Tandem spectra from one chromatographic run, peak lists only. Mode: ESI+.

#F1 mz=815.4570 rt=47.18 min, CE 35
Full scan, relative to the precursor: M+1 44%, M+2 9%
m/z (Th),rel_int
505.2151,0.425
506.3103,0.081
523.2592,1.000
524.3586,0.233
533.2488,0.555
534.2593,0.118
549.2808,0.055
551.3885,0.127

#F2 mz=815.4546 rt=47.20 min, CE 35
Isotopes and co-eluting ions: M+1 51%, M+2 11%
m/z (Th),rel_int
505.2391,0.927
506.2962,0.211
521.3649,0.080
523.2249,1.000
524.4088,0.193
533.2424,0.602
534.3619,0.171
549.2241,0.102
551.2440,0.248
552.2837,0.063

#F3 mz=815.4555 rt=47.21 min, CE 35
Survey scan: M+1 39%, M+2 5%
m/z (Th),rel_int
505.2503,1.000
506.2309,0.203
521.2203,0.105
523.2078,0.776
524.3121,0.164
533.2550,0.478
534.2581,0.081
549.2290,0.134
551.3259,0.325
552.4000,0.093

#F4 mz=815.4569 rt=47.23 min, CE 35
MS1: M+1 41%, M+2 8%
m/z (Th),rel_int
505.2194,1.000
506.2466,0.220
521.2312,0.104
523.3082,0.437
524.3226,0.089
533.2318,0.324
534.4142,0.068
549.2472,0.095
551.1805,0.321
552.3964,0.085

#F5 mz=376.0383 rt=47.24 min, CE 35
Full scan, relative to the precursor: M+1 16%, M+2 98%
m/z (Th),rel_int
307.9442,1.000
309.0088,0.139

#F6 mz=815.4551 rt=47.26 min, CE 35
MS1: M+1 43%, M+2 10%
m/z (Th),rel_int
505.2207,1.000
506.2596,0.246
521.2882,0.107
522.4150,0.048
523.2993,0.215
533.2491,0.242
534.2555,0.059
549.4089,0.097
551.3112,0.359
552.2454,0.066

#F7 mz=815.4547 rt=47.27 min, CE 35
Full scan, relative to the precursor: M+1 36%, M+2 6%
m/z (Th),rel_int
505.1995,1.000
506.3155,0.232
521.2911,0.094
523.2827,0.160
533.2964,0.210
534.4119,0.050
549.3531,0.073
551.2531,0.342
552.3506,0.078

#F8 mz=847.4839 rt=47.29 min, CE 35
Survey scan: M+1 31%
m/z (Th),rel_int
505.2512,0.128
523.2381,0.097
537.2856,1.000
538.4216,0.212
551.3154,0.483
552.3844,0.122
553.4349,0.060
565.2274,0.075
581.3195,0.048
829.6495,0.343

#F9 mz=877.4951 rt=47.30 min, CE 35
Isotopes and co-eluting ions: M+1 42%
m/z (Th),rel_int
505.2055,0.521
523.2487,1.000
524.2800,0.259
551.3654,0.198
553.2778,0.471
565.2594,0.601
585.2250,0.188
593.2524,0.403
613.4222,0.227
815.3934,0.236

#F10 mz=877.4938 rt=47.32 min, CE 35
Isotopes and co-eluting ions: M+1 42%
m/z (Th),rel_int
505.1763,0.482
523.2898,1.000
524.3793,0.302
551.2997,0.331
553.3099,0.684
565.2917,0.690
566.2830,0.225
593.3143,0.441
613.3257,0.213
815.4885,0.329

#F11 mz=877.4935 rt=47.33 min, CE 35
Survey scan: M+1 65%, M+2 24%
m/z (Th),rel_int
505.2530,0.527
523.2395,1.000
533.3096,0.276
551.2379,0.376
553.2402,0.543
565.2095,0.781
566.2283,0.260
593.2831,0.389
613.3495,0.256
815.4102,0.293

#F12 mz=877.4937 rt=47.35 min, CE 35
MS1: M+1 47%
m/z (Th),rel_int
505.2796,0.557
523.2592,0.884
533.3015,0.231
551.2410,0.449
553.1957,0.622
565.2121,1.000
566.3362,0.295
585.2687,0.235
593.1755,0.398
815.3977,0.318

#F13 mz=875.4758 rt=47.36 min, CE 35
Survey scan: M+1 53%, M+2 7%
m/z (Th),rel_int
505.2856,0.473
523.2479,0.892
524.2892,0.163
533.2596,0.193
551.2651,0.566
565.2228,1.000
566.2484,0.239
593.2987,0.419
815.3317,0.422
816.4308,0.185

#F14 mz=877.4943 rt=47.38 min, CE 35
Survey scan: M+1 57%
m/z (Th),rel_int
505.2145,0.712
523.2897,0.539
551.2972,0.568
553.2844,0.356
565.2751,1.000
566.3326,0.267
585.1912,0.259
593.2711,0.293
613.3433,0.210
815.4066,0.202

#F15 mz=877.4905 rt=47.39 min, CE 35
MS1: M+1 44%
m/z (Th),rel_int
505.1713,0.777
523.2904,0.464
535.2657,0.247
551.2906,0.656
553.3416,0.344
565.2760,1.000
566.2841,0.246
585.3524,0.272
613.2794,0.293
815.4220,0.277

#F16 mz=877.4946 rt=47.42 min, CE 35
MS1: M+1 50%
m/z (Th),rel_int
505.2578,0.868
523.2269,0.410
533.2441,0.398
535.2098,0.328
551.3077,0.550
553.3452,0.326
565.2700,1.000
585.2480,0.436
613.3282,0.324
858.5790,0.333

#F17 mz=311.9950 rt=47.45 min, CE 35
m/z (Th),rel_int
203.9672,0.366
244.0296,0.219
246.0315,1.000
247.0363,0.381
248.0230,0.251
267.9395,0.239
269.9599,0.499
281.9514,0.759
282.9851,0.315
283.9597,0.857

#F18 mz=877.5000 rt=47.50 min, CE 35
m/z (Th),rel_int
505.2048,1.000
506.2370,0.292
533.1969,0.599
535.3131,0.316
551.2579,0.466
565.3453,0.593
581.2953,0.298
585.3304,0.500
613.2720,0.483
859.5594,0.311

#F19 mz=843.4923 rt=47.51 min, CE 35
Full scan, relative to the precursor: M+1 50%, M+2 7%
m/z (Th),rel_int
533.2368,1.000
534.2440,0.270
551.2301,0.443
552.2074,0.123

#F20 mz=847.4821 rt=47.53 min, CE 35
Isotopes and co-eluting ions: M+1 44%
m/z (Th),rel_int
523.2662,1.000
524.2958,0.258
534.4644,0.165
535.3689,0.177
537.3826,0.312
551.2738,0.204
553.3540,0.245
565.2185,0.622
829.3574,0.364
830.1315,0.428

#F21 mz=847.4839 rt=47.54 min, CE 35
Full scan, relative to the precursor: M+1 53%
m/z (Th),rel_int
523.2100,1.000
524.3304,0.210
534.2212,0.135
535.3549,0.156
537.2780,0.327
551.2900,0.190
553.2746,0.137
565.2988,0.606
566.3534,0.185
829.6628,0.452

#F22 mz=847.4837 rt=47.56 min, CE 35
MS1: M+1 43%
m/z (Th),rel_int
523.2579,1.000
524.2350,0.211
533.2742,0.091
534.3439,0.120
535.3176,0.117
537.2427,0.319
551.2964,0.144
565.2560,0.591
566.2433,0.137
829.6368,0.458

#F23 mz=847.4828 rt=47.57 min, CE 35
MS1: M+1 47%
m/z (Th),rel_int
523.2375,1.000
524.2731,0.194
534.2372,0.090
537.2881,0.258
551.3127,0.152
553.2731,0.100
565.2593,0.545
566.2191,0.141
829.3217,0.303
830.0138,0.258

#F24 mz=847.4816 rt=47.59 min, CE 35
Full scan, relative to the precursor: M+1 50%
m/z (Th),rel_int
523.2429,1.000
524.2701,0.280
535.2017,0.120
537.2820,0.336
538.3129,0.086
551.3079,0.160
553.3143,0.103
565.2976,0.708
566.3798,0.205
829.6182,0.550

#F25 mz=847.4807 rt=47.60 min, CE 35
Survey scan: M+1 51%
m/z (Th),rel_int
523.2435,1.000
524.2564,0.211
535.3298,0.099
537.2577,0.230
551.3026,0.135
553.3226,0.084
565.3005,0.606
566.3094,0.164
829.4193,0.385
830.0311,0.237

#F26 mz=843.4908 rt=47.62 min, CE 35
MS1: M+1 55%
m/z (Th),rel_int
533.2113,1.000
534.2905,0.209
551.2662,0.842
552.3193,0.227

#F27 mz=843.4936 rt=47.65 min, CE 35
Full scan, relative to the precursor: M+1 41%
m/z (Th),rel_int
533.2377,0.728
534.2936,0.178
551.2863,1.000
552.2727,0.242

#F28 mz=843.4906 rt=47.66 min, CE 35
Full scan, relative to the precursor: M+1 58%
m/z (Th),rel_int
533.2761,0.617
534.3262,0.159
551.2206,1.000
552.2844,0.225

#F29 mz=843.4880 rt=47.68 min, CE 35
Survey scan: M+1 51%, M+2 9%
m/z (Th),rel_int
533.2071,0.542
534.3195,0.146
551.3083,1.000
552.2792,0.235

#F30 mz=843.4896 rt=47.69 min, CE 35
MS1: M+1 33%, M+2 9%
m/z (Th),rel_int
533.2574,0.503
534.2623,0.125
551.3051,1.000
552.2798,0.220

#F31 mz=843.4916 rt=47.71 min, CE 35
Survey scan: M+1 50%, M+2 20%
m/z (Th),rel_int
533.2883,0.512
534.2606,0.100
551.2726,1.000
552.2939,0.271

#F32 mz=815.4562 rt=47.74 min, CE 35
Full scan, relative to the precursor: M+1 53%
m/z (Th),rel_int
505.1923,0.097
521.2184,0.041
523.2442,1.000
524.2835,0.220
533.2787,0.675
534.2736,0.213

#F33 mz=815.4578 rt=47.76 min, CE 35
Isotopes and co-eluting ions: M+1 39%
m/z (Th),rel_int
505.2480,0.074
521.2306,0.063
523.2283,1.000
524.2406,0.173
533.2709,0.656
534.2311,0.167

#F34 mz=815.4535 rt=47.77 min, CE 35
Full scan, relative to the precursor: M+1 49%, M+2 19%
m/z (Th),rel_int
505.2351,0.075
521.2407,0.078
522.5214,0.077
523.2399,1.000
524.2587,0.194
533.2723,0.663
534.3073,0.157

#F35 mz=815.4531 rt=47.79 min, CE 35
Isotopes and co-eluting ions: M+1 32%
m/z (Th),rel_int
505.3943,0.049
521.2544,0.112
523.2273,1.000
524.2198,0.215
533.2753,0.686
534.3960,0.166

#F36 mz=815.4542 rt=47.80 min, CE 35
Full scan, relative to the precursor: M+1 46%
m/z (Th),rel_int
505.2378,0.051
521.2366,0.187
522.5262,0.089
523.3104,1.000
524.3084,0.246
533.2740,0.793
534.2611,0.188
653.4960,0.055
769.4222,0.042

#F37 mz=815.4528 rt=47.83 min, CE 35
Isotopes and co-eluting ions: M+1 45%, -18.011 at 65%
m/z (Th),rel_int
303.0641,0.043
505.3389,0.048
521.2067,0.238
522.4346,0.108
523.2168,1.000
524.2249,0.240
533.2561,0.856
534.2740,0.192
653.3730,0.045
769.4795,0.049

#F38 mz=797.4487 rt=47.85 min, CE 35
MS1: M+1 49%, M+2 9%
m/z (Th),rel_int
505.2511,1.000
506.3560,0.220
533.2610,0.529
534.2686,0.119

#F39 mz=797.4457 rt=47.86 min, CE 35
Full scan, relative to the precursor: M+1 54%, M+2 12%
m/z (Th),rel_int
505.1909,1.000
506.3136,0.233
533.2698,0.512
534.3539,0.134

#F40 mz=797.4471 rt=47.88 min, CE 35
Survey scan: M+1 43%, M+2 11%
m/z (Th),rel_int
505.2021,1.000
506.2885,0.212
533.2197,0.518
534.2417,0.124

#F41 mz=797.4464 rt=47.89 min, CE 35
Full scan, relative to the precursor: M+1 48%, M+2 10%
m/z (Th),rel_int
505.2607,1.000
506.2471,0.189
533.2599,0.454
534.2363,0.102

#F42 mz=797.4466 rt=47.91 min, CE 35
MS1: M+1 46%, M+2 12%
m/z (Th),rel_int
505.1981,1.000
506.1902,0.234
533.2350,0.521
534.2161,0.137

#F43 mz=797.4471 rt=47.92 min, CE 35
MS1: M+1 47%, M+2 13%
m/z (Th),rel_int
505.2001,1.000
506.2961,0.223
533.2468,0.502
534.2655,0.106

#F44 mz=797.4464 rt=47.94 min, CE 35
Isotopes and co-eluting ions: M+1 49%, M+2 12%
m/z (Th),rel_int
505.2267,1.000
506.3556,0.256
533.2506,0.477
534.2582,0.112

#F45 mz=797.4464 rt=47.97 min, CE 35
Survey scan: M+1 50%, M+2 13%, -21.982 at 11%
m/z (Th),rel_int
505.2062,1.000
506.1805,0.239
533.2306,0.524
534.2853,0.106

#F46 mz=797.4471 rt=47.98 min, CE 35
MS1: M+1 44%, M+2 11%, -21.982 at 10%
m/z (Th),rel_int
505.2598,1.000
506.2507,0.196
533.3051,0.538
534.3063,0.145

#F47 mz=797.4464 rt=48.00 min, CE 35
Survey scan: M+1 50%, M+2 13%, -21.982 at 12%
m/z (Th),rel_int
505.2646,1.000
506.2901,0.184
533.2548,0.497
534.3874,0.129

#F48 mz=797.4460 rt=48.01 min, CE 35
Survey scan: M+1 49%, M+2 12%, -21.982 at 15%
m/z (Th),rel_int
505.2554,1.000
506.2222,0.236
533.2482,0.504
534.3487,0.113

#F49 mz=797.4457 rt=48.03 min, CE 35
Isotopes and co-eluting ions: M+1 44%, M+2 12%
m/z (Th),rel_int
505.2715,1.000
506.3230,0.205
533.2859,0.534
534.3638,0.124

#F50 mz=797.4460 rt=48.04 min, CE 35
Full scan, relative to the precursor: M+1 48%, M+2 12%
m/z (Th),rel_int
505.1741,1.000
506.2406,0.229
533.2484,0.516
534.2905,0.118

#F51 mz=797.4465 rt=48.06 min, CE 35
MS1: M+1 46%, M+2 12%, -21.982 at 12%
m/z (Th),rel_int
505.2404,1.000
506.3607,0.185
533.2617,0.472
534.3004,0.112

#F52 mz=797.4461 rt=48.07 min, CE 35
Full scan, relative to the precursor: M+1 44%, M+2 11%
m/z (Th),rel_int
505.2525,1.000
506.2684,0.212
533.2313,0.449
534.2845,0.111

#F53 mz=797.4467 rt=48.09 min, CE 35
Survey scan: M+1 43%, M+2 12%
m/z (Th),rel_int
505.2434,1.000
506.3480,0.211
533.2988,0.512
534.2848,0.118

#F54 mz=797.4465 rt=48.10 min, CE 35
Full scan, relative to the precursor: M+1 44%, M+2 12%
m/z (Th),rel_int
505.2118,1.000
506.2239,0.186
533.2844,0.512
534.3918,0.103

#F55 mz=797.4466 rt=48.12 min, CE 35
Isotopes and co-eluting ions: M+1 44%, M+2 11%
m/z (Th),rel_int
505.2207,1.000
506.3056,0.225
533.2416,0.508
534.2443,0.104

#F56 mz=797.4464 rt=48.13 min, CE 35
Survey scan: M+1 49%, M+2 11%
m/z (Th),rel_int
505.2150,1.000
506.2541,0.198
533.2626,0.437
534.2629,0.101

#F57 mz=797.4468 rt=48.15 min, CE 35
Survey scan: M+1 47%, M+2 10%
m/z (Th),rel_int
505.2347,1.000
506.2467,0.198
533.2300,0.514
534.2612,0.116

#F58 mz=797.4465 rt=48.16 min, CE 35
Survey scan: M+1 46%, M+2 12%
m/z (Th),rel_int
505.2159,1.000
506.2070,0.210
533.2167,0.449
534.2988,0.105

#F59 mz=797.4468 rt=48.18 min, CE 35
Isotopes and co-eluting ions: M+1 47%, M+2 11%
m/z (Th),rel_int
505.2411,1.000
506.3255,0.200
533.2594,0.475
534.3478,0.105

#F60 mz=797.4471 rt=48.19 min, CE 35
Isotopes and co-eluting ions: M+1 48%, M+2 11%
m/z (Th),rel_int
505.2386,1.000
506.2868,0.217
533.2708,0.488
534.3550,0.149

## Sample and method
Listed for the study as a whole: Arabidopsis thaliana, blank sample
Acquired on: LTQ-FT (Thermo Fisher Scientific)
This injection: tissue: leaf; genotype: wild-type; ecotype: Col-0
Title: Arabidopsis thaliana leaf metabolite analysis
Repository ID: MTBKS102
